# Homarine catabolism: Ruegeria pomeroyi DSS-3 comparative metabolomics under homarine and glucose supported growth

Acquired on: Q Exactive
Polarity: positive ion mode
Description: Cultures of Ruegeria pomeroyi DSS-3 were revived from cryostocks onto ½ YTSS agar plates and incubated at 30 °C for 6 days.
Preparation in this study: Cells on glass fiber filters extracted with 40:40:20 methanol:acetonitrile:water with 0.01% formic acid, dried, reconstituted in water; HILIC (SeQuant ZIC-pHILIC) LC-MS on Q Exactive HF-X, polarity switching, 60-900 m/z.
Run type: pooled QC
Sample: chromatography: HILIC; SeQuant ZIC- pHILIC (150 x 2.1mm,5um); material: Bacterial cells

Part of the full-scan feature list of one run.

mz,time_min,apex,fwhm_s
87.0940,7.49,3.6e5,17
171.1128,7.54,1.7e6,308
190.1074,7.56,1.2e6,113
123.1000,7.59,1.8e5,47
181.0114,7.62,3.0e7,17
180.0082,7.62,5.5e5,17
114.0917,7.62,2.9e5,246
141.1135,7.68,2.8e5,69
139.0503,7.70,1.6e5,23
98.0718,7.71,9.4e5,4
112.0873,7.71,4.5e5,4
101.0714,7.71,4.0e5,6
97.0765,7.71,2.7e5,6
137.0822,7.71,2.5e5,3
110.0716,7.71,2.1e5,5
140.0818,7.71,2.0e5,6
122.0715,7.71,1.8e5,6
126.0664,7.71,1.6e5,4
102.0666,7.71,1.6e5,4
73.0767,7.73,3.8e5,4
124.1002,7.79,2.4e7,15
118.0865,7.79,5.8e6,299
118.1229,7.79,8.8e5,24
228.1958,7.79,2.7e5,1046
123.1032,7.79,2.0e5,15
182.1533,7.79,1.8e5,13
123.0970,7.81,5.8e5,16
172.1161,7.81,1.6e5,165
118.0654,7.82,4.2e5,55
137.0459,7.87,3.0e5,19
126.8955,7.97,1.4e5,43
124.8975,8.01,1.4e5,42
139.1428,8.11,2.8e5,22
73.0768,8.16,1.3e5,5
98.0718,8.18,1.6e6,4
112.0873,8.18,1.2e6,4
97.0766,8.18,1.0e6,4
181.0116,8.18,6.1e5,4
141.0739,8.18,5.8e5,4
110.0717,8.18,5.6e5,4
137.0823,8.18,4.9e5,6
124.0871,8.18,4.8e5,4
122.0715,8.18,4.7e5,4
140.0819,8.18,4.3e5,4
151.0978,8.18,4.0e5,4
136.0870,8.18,3.3e5,4
95.0609,8.18,3.1e5,4
154.0976,8.18,3.1e5,4
123.0667,8.18,3.1e5,5
111.0920,8.18,2.3e5,4
149.0823,8.18,2.1e5,4
126.0664,8.18,2.0e5,4
169.1085,8.18,2.0e5,6
163.0979,8.18,2.0e5,5
125.0711,8.18,1.8e5,4
141.0770,8.18,1.6e5,6
99.0558,8.18,1.6e5,4
113.0713,8.18,1.5e5,4
152.0819,8.18,1.4e5,5
126.1028,8.18,1.4e5,4
114.0665,8.18,1.3e5,4
150.1027,8.18,1.2e5,4
128.0820,8.18,1.2e5,4
85.0767,8.18,1.2e5,4
261.1211,8.21,1.5e5,26
86.0607,8.22,4.6e5,126
139.0502,8.25,1.2e5,6
234.0771,8.27,7.3e5,35
104.0710,8.32,5.9e6,122
250.0511,8.32,1.4e5,38
134.0813,8.34,2.3e5,16
80.9485,8.40,1.4e5,27
95.0245,8.48,1.4e5,185
100.0762,8.51,1.3e5,10
98.0717,8.54,8.7e5,4
101.0714,8.54,6.9e5,4
73.0767,8.54,5.7e5,4
112.0873,8.54,5.5e5,4
97.0765,8.54,4.8e5,4
122.0715,8.54,4.1e5,4
140.0818,8.54,3.3e5,4
110.0716,8.54,2.8e5,4
136.0870,8.54,2.5e5,4
124.0871,8.54,2.5e5,4
151.0975,8.54,2.0e5,4
154.0975,8.54,1.7e5,6
126.0664,8.54,1.4e5,4
87.0923,8.54,1.4e5,4
85.0766,8.54,1.3e5,4
125.0711,8.54,1.2e5,4
84.0562,8.54,1.2e5,4
112.0509,8.56,2.0e5,15
194.1177,8.59,6.2e5,18
295.1288,8.62,3.1e5,12
72.0815,8.64,1.5e5,24
177.0361,8.65,5.6e5,12
193.0101,8.67,1.4e5,12
118.0654,8.68,3.9e5,51
194.0847,8.70,3.6e5,67
80.1316,8.73,2.1e5,12
